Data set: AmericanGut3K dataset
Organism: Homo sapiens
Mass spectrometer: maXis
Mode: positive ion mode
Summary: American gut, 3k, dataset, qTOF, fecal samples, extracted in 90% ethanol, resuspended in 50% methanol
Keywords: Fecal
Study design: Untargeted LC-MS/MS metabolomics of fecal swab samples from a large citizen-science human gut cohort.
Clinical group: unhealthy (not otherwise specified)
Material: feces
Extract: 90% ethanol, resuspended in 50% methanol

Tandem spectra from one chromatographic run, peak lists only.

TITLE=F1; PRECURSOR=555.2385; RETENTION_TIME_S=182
Product m/z,RelativeIntensity
129.105,2
159.122,2
171.030,2
177.042,2
196.133,2
199.112,2
230.119,2
233.069,5
239.041,2
242.955,2
251.078,5
256.046,2
275.988,2
277.099,5
279.733,2
314.028,2
321.118,3
347.136,2
365.145,3
381.141,2
413.160,2
413.250,2
437.237,6
444.026,2
495.245,10
496.248,10
509.419,2
517.160,2
537.542,2
539.521,2
548.148,2
553.152,4
553.189,7
553.247,52
553.350,2
555.239,100

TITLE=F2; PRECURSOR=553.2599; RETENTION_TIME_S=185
Product m/z,RelativeIntensity
437.236,32
438.239,6
495.242,100
496.246,23
497.247,5
550.297,3

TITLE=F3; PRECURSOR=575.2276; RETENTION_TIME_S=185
Product m/z,RelativeIntensity
103.039,3
121.087,2
133.090,2
169.100,2
177.044,2
207.041,2
209.033,3
257.135,2
258.032,2
259.017,2
277.087,2
308.083,2
324.204,2
329.952,2
347.152,2
373.187,2
393.205,2
393.769,2
422.227,2
423.158,2
485.085,2
492.301,2
500.373,2
517.100,2
517.221,27
518.226,8
519.220,2
543.295,2
547.163,2
555.174,2
571.311,3
572.225,2
572.322,25
573.255,2
573.327,5
575.227,100

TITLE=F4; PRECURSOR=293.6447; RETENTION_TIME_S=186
Product m/z,RelativeIntensity
89.061,31
120.078,13
133.095,12
134.007,12
140.030,13
144.071,24
145.018,16
159.818,18
163.033,26
167.035,33
168.038,14
183.078,46
189.045,53
196.088,23
203.766,14
205.090,19
207.052,43
212.092,19
215.117,13
215.145,14
217.097,18
227.099,43
227.179,17
233.072,24
235.179,13
240.054,13
240.106,14
249.124,44
251.076,100
251.109,15
256.076,17
262.124,16
271.133,79
277.093,56
286.198,13
292.136,19

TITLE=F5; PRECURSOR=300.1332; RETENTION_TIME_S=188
Product m/z,RelativeIntensity
89.055,3
145.018,7
146.050,4
146.078,3
151.030,3
151.978,3
153.067,3
161.038,3
168.053,7
174.069,4
177.052,4
177.117,4
181.048,3
183.075,3
189.039,4
190.075,4
196.084,5
203.059,3
205.092,11
206.102,4
207.056,3
218.103,4
225.050,3
227.100,5
233.075,5
234.072,3
247.103,4
249.115,16
251.087,6
271.132,4
277.093,5
280.252,4
281.163,3
284.171,3
298.204,5
300.134,100

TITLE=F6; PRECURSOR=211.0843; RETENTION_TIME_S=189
Product m/z,RelativeIntensity
107.082,4
122.063,3
124.081,5
126.081,4
148.051,5
149.095,5
151.038,3
152.075,5
154.077,6
164.072,4
167.030,5
168.069,5
180.031,5
187.057,3
194.118,16
195.057,3
196.063,3
201.006,3
211.086,100

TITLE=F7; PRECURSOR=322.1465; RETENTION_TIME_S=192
Product m/z,RelativeIntensity
89.060,7
119.071,4
133.084,5
143.068,4
145.016,11
146.044,14
155.047,6
159.048,12
160.049,7
166.090,9
168.051,11
181.063,7
182.085,8
183.075,6
186.992,4
189.044,7
195.057,4
202.084,5
203.068,15
205.094,4
207.054,7
210.096,5
211.089,6
225.086,15
226.107,4
227.105,10
233.070,13
235.096,4
243.146,5
247.096,6
269.110,4
271.141,7
277.091,5
278.116,4
320.166,4
322.147,100

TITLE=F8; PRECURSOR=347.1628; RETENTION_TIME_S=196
Product m/z,RelativeIntensity
89.061,2
110.063,2
119.086,1
144.077,2
146.060,2
148.072,2
159.055,3
173.085,2
179.107,2
181.064,2
203.062,2
204.064,8
207.057,2
207.995,2
212.120,1
213.096,3
214.971,1
222.145,2
223.145,2
224.047,1
234.004,2
237.055,2
238.055,2
246.140,1
255.097,2
277.114,2
300.160,2
300.231,1
318.743,2
325.118,2
331.211,1
345.151,4
345.220,3
345.658,2
347.165,100

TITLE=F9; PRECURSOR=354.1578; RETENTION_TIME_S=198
Product m/z,RelativeIntensity
89.058,4
103.037,2
104.044,1
132.041,1
134.092,1
145.075,1
147.062,1
148.107,1
169.052,1
181.069,1
182.082,2
188.104,1
191.072,1
195.094,1
208.112,2
211.119,1
233.073,1
277.101,1
298.096,1
299.277,1
301.147,1
314.129,1
340.212,2
343.667,1
352.151,4
352.214,1
354.158,100

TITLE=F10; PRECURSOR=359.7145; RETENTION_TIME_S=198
Product m/z,RelativeIntensity
87.043,20
89.058,93
111.074,11
124.079,15
133.086,100
134.090,20
144.077,61
155.098,18
161.063,19
163.027,11
166.090,80
174.079,16
177.043,13
177.112,33
183.086,11
187.975,12
188.104,56
189.043,14
195.110,20
199.179,12
207.053,12
210.114,48
211.058,11
221.135,22
251.076,17
254.144,34
256.115,12
277.094,41
301.110,11
315.073,10
340.711,15
351.198,33
351.712,18

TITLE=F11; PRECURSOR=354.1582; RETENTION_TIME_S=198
Product m/z,RelativeIntensity
89.059,3
101.052,3
103.038,12
107.068,3
133.090,2
139.098,2
148.078,2
159.982,3
166.089,4
173.083,3
177.113,4
181.063,5
195.102,3
199.121,3
212.103,3
217.103,2
221.129,3
263.147,3
283.176,3
286.686,2
309.179,2
325.148,2
334.085,3
341.118,5
344.657,4
348.159,2
349.072,3
352.156,7
352.246,3
354.159,100

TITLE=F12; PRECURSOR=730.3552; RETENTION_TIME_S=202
Product m/z,RelativeIntensity
613.340,17
614.340,3
671.345,56
672.350,17
673.347,5
726.403,3
730.356,100

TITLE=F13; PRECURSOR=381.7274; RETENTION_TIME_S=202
Product m/z,RelativeIntensity
89.059,65
103.039,11
133.084,100
135.089,14
144.075,47
151.068,19
166.089,42
173.079,16
175.097,24
177.111,50
186.933,11
188.103,56
210.116,61
221.133,17
246.953,10
247.094,15
254.120,14
277.116,12
331.692,11
341.255,18
342.683,11
351.059,11
351.209,13
362.213,19
363.229,14
373.221,37
373.704,24
374.220,14
379.214,13
380.199,16

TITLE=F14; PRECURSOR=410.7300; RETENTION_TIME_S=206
Product m/z,RelativeIntensity
89.059,100
103.040,83
103.075,15
104.047,13
132.101,14
133.084,49
155.099,18
163.093,33
166.092,53
168.960,13
170.898,12
173.081,41
182.058,13
188.102,22
191.093,13
195.097,47
197.105,12
221.140,14
225.089,42
232.080,13
237.164,15
239.115,19
245.123,13
261.133,15
266.050,13
285.143,15
291.081,15
298.166,19
302.021,15
305.170,15
307.171,19
330.677,13
391.149,13
402.219,61
409.180,32

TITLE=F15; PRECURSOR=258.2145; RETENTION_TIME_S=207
Product m/z,RelativeIntensity
84.081,2
98.095,2
100.112,5
101.118,3
109.100,2
121.099,2
132.081,2
133.101,2
138.120,3
149.092,2
149.132,2
159.007,2
160.069,2
160.941,1
174.956,2
177.958,1
180.081,1
183.134,2
199.030,2
205.040,2
212.154,1
225.071,1
242.161,3
249.210,3
253.997,3
258.215,100

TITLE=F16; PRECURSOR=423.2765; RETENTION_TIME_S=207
Product m/z,RelativeIntensity
87.043,5
89.060,35
103.037,8
124.085,5
133.087,38
135.085,4
155.107,5
159.083,5
177.053,5
177.111,31
188.102,8
199.126,16
203.076,5
210.117,16
221.136,10
238.147,5
251.076,6
277.093,5
283.174,11
298.171,7
304.021,6
378.031,5
392.748,5
395.174,4
395.227,6
403.208,4
406.254,9
406.748,7
414.760,12
417.239,15
420.196,18
420.698,100
420.743,5
421.201,41

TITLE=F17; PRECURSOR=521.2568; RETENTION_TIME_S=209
Product m/z,RelativeIntensity
89.058,3
124.076,2
126.089,2
147.045,2
149.023,2
155.098,2
159.091,2
177.110,2
194.119,3
199.048,3
202.088,2
203.191,2
207.129,2
221.136,3
233.093,4
247.106,2
248.089,2
270.097,2
291.171,4
311.125,3
324.069,3
332.108,2
332.184,2
350.178,2
358.170,2
373.288,3
379.148,6
419.214,3
425.264,3
431.253,2
433.970,2
463.244,15
468.234,2
518.140,2
519.156,3
521.255,100

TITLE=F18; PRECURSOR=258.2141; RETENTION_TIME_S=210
Product m/z,RelativeIntensity
84.957,1
86.095,2
100.112,11
101.059,1
124.111,2
127.012,1
139.129,1
145.102,2
175.149,2
182.111,1
186.090,1
197.132,1
199.091,1
199.149,1
203.108,1
211.010,1
223.108,1
227.910,2
242.086,1
242.156,2
247.088,1
249.170,1
249.211,3
255.211,1
258.215,100

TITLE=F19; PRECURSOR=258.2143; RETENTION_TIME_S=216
Product m/z,RelativeIntensity
86.096,3
98.097,2
100.111,8
119.082,1
123.082,1
124.113,2
129.073,2
131.089,1
133.101,1
137.061,1
140.995,1
151.139,1
161.134,1
175.110,1
182.060,1
210.161,1
211.153,1
218.069,1
225.166,1
227.185,1
239.203,1
249.210,4
258.215,100

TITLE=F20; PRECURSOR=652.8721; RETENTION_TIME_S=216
Product m/z,RelativeIntensity
89.058,52
131.074,7
133.048,6
133.085,36
134.086,7
177.111,20
191.030,6
239.147,6
261.131,6
283.177,8
305.160,6
327.164,7
331.162,9
338.196,8
344.180,5
347.174,5
375.207,7
437.241,15
448.270,5
481.266,10
498.257,5
503.296,7
523.318,7
569.313,8
611.847,7
633.367,27
641.882,22
642.377,25
642.883,12
644.362,100
644.863,63
645.359,7
649.391,7
650.343,6
650.387,10
650.898,6

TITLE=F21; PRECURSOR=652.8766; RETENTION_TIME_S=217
Product m/z,RelativeIntensity
87.044,41
89.060,43
99.049,9
131.069,14
133.085,67
155.071,9
177.113,22
221.137,13
261.134,14
305.154,25
349.183,11
393.204,25
437.233,15
456.781,9
459.237,10
481.263,16
481.772,9
503.266,11
528.145,14
592.342,9
602.360,9
622.353,12
630.335,17
633.382,11
633.870,9
641.858,9
641.891,12
642.380,18
644.363,100
644.870,66
645.036,12
645.371,14

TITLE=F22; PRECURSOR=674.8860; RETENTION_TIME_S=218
Product m/z,RelativeIntensity
89.058,49
124.082,10
133.084,76
144.082,11
177.114,35
217.105,13
221.137,16
222.141,16
239.140,11
251.080,15
261.130,13
305.160,16
327.193,15
353.217,12
371.235,14
393.211,16
415.259,15
437.242,10
481.267,19
511.178,12
525.268,11
591.839,11
633.383,13
644.859,18
645.367,11
652.852,12
655.385,17
663.892,28
664.392,17
666.372,100
666.873,85
667.375,23
667.880,32
672.413,12
672.905,11
673.348,15

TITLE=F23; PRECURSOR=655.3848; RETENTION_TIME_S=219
Product m/z,RelativeIntensity
89.059,83
131.069,10
133.085,75
157.084,7
177.110,25
195.123,11
199.095,10
221.135,22
239.142,14
265.163,7
272.158,9
284.179,7
287.150,23
305.153,7
309.188,8
349.191,7
371.196,9
375.199,7
415.255,13
426.244,12
437.238,11
503.135,7
543.312,7
594.202,9
595.334,7
623.364,12
644.366,25
644.866,14
645.358,8
652.279,7
652.342,17
652.830,7
652.871,9
653.276,8
653.341,100
653.815,10

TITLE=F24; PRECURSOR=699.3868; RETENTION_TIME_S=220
Product m/z,RelativeIntensity
89.059,17
133.085,27
177.109,9
217.105,4
219.126,3
221.130,3
239.147,3
251.082,3
252.138,3
261.137,4
303.115,2
305.154,3
327.205,5
349.185,4
394.210,4
436.164,3
437.233,3
481.272,6
482.268,4
524.657,2
525.282,2
525.305,3
549.289,3
649.350,2
653.338,3
687.920,3
688.386,24
688.892,18
689.388,6
689.886,3
696.231,3
696.363,34
696.883,36
697.377,12
697.867,5
699.378,100

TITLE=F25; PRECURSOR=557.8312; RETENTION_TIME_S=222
Product m/z,RelativeIntensity
87.043,11
89.059,100
117.089,9
133.086,98
144.078,20
166.092,25
177.112,67
188.100,21
210.116,15
221.138,22
232.127,14
254.142,34
265.165,10
276.167,8
277.094,11
285.153,7
298.170,7
321.174,8
509.264,8
523.277,10
538.327,12
546.834,12
547.349,16
547.847,8
549.322,91
549.825,33
550.318,21
550.824,15
554.402,10
555.346,14
555.859,12
557.835,81

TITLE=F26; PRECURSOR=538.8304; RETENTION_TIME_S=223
Product m/z,RelativeIntensity
80.053,7
87.041,6
89.059,83
102.068,12
103.038,19
112.888,5
124.081,7
131.068,8
133.086,100
134.090,6
155.100,25
165.068,5
168.110,9
175.100,7
177.111,35
190.116,5
199.125,25
207.092,11
208.090,5
221.138,18
235.115,6
239.124,8
239.151,6
243.152,11
253.125,5
265.165,8
287.176,5
302.683,5
516.602,6
517.257,6
518.258,7
523.272,7
531.814,8
535.267,9
535.817,8
536.274,25

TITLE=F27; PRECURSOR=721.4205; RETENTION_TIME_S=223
Product m/z,RelativeIntensity
87.045,11
89.059,73
111.043,10
133.084,85
134.091,15
139.072,9
177.111,58
205.109,13
221.146,10
239.158,17
242.155,11
243.128,12
265.166,12
283.173,17
303.188,11
327.214,11
349.183,14
360.212,11
373.181,9
375.209,15
393.205,10
481.268,15
507.274,9
525.289,19
558.321,10
637.330,10
684.078,10
710.406,68
710.906,59
711.399,45
711.901,9
712.408,12
718.385,50
718.906,100
719.413,70
719.915,31

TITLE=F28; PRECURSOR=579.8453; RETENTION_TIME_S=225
Product m/z,RelativeIntensity
89.060,75
90.063,9
124.080,11
133.084,67
134.087,14
144.078,23
166.091,28
177.113,46
188.104,15
193.048,21
194.053,18
210.120,31
221.144,16
232.130,20
237.075,27
254.141,17
265.165,15
276.160,9
298.171,22
419.233,9
502.837,9
505.796,9
560.342,14
560.841,11
563.261,38
568.855,25
569.355,20
571.274,9
571.330,100
571.835,28
572.338,20
577.360,21
577.871,12
579.844,97

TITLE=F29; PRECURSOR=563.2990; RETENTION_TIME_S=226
Product m/z,RelativeIntensity
80.055,9
87.043,25
89.060,37
103.038,100
121.062,6
124.082,7
131.068,7
133.087,47
147.064,15
151.067,17
163.099,8
173.077,7
177.110,44
195.092,11
199.124,10
207.121,8
217.105,15
221.139,24
227.142,6
228.120,8
235.116,14
236.117,7
240.116,7
243.120,8
243.151,7
247.109,6
259.154,9
261.131,20
279.142,9
283.149,9
297.140,8
305.155,7
321.154,10
559.959,19
560.314,25
561.330,11

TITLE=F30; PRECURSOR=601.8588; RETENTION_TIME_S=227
Product m/z,RelativeIntensity
87.043,9
89.059,32
103.038,14
124.079,7
132.071,8
133.086,100
144.079,11
161.115,7
166.088,18
177.114,33
178.114,9
210.118,16
221.135,30
254.141,10
265.163,10
274.176,14
342.191,9
360.130,9
435.230,8
484.281,7
558.298,9
590.869,20
591.383,17
593.347,27
593.838,35
599.301,9
599.382,25
599.881,21
601.859,92
